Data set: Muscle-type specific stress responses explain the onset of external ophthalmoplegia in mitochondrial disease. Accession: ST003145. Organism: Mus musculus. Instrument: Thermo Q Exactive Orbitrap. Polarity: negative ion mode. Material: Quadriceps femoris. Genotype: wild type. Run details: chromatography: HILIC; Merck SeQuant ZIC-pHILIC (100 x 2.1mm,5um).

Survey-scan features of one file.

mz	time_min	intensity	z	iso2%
173.007	6.00	8.0e5	-	-
134.023	6.00	7.4e5	-	-
187.048	6.00	5.9e5	-	-
201.038	6.02	1.5e6	-	-
293.052	6.02	1.3e6	-	-
315.034	6.02	6.8e5	-	-
157.013	6.04	8.7e6	1	-
61.006	6.04	5.6e6	-	-
136.028	6.04	6.0e5	-	-
179.056	6.06	4.8e6	1	-
197.006	6.06	3.3e6	1	-
89.029	6.06	3.0e6	-	-
219.014	6.06	9.6e5	-	-
236.998	6.06	5.1e5	-	-
240.995	6.06	4.8e5	-	-
89.029	6.08	6.0e6	-	-
89.016	6.08	1.8e6	-	-
172.987	6.08	4.3e5	-	-
101.025	6.10	6.7e5	-	-
89.046	6.12	8.2e6	-	-
103.041	6.12	2.7e6	-	-
129.031	6.12	2.4e6	-	-
161.057	6.12	1.8e6	-	-
262.977	6.12	7.2e5	-	-
212.980	6.12	5.3e5	-	-
59.014	6.14	6.3e6	-	-
153.555	6.14	9.5e5	-	-
243.124	6.14	5.6e5	-	-
59.025	6.15	6.3e6	-	-
273.157	6.15	6.3e5	-	-
130.087	6.17	3.5e6	-	-
193.072	6.17	9.3e5	-	-
146.966	6.19	9.6e5	-	-
256.236	6.19	7.3e5	-	-
63.993	6.19	6.1e5	-	-
61.975	6.19	4.4e5	-	-
119.035	6.21	2.4e6	-	-
244.906	6.21	3.0e5	-	-
116.072	6.21	2.6e5	-	-
59.026	6.23	4.6e5	-	-
90.028	6.27	4.9e6	-	-
152.002	6.27	1.2e6	-	-
135.971	6.27	5.0e5	-	-
56.996	6.29	2.4e6	-	-
91.022	6.29	4.5e5	-	-
289.140	6.29	2.8e5	-	-
60.981	6.31	7.0e6	-	-
237.125	6.31	4.7e5	-	-
60.022	6.31	3.1e5	-	-
170.080	6.33	2.1e5	-	-
60.980	6.35	8.2e6	-	-
61.006	6.35	8.1e6	-	-
100.986	6.35	5.7e6	-	-
126.905	6.37	9.6e5	-	-
144.975	6.39	1.7e6	-	-
150.017	6.41	1.1e6	-	-
189.088	6.41	5.0e5	-	-
357.089	6.44	4.5e6	1	-
178.041	6.44	2.0e6	2	-
147.066	6.44	6.6e5	-	-
308.073	6.44	4.3e5	-	-
212.018	6.44	2.4e5	-	-
60.980	6.46	7.9e6	-	-
89.003	6.46	7.4e5	-	-
59.025	6.50	5.3e6	-	-
103.041	6.50	4.0e6	1	-
202.109	6.50	1.4e6	-	-
85.030	6.50	4.8e5	-	-
364.065	6.50	3.4e5	-	-
359.085	6.50	2.8e5	-	-
160.098	6.52	1.5e6	-	-
264.109	6.52	1.5e6	-	-
348.092	6.52	1.4e6	-	-
182.049	6.52	5.2e5	-	-
286.091	6.52	4.0e5	-	-
220.119	6.52	2.5e5	-	-
204.088	6.54	6.9e5	-	-
195.045	6.54	6.3e5	-	-
142.996	6.54	5.1e5	-	-
551.206	6.54	3.3e5	-	-
158.119	6.56	1.2e6	-	-
379.071	6.56	4.1e5	-	-
61.005	6.58	8.7e6	-	-
169.098	6.60	2.6e5	-	-
100.986	6.64	4.8e6	-	-
201.113	6.64	1.7e6	-	-
100.054	6.64	9.0e5	-	-
59.014	6.66	3.5e6	-	-
228.932	6.66	2.4e5	-	-
101.061	6.68	3.6e5	-	-
87.045	6.68	2.3e5	-	-
163.061	6.70	1.4e6	-	-
100.986	6.74	4.6e6	-	-
122.066	6.74	2.7e5	-	-
60.988	6.75	1.7e6	-	-
59.985	6.75	4.8e5	-	-
244.906	6.75	3.0e5	-	-
166.054	6.77	1.1e6	-	-
138.942	6.77	7.2e5	-	-
297.157	6.79	8.2e5	-	-
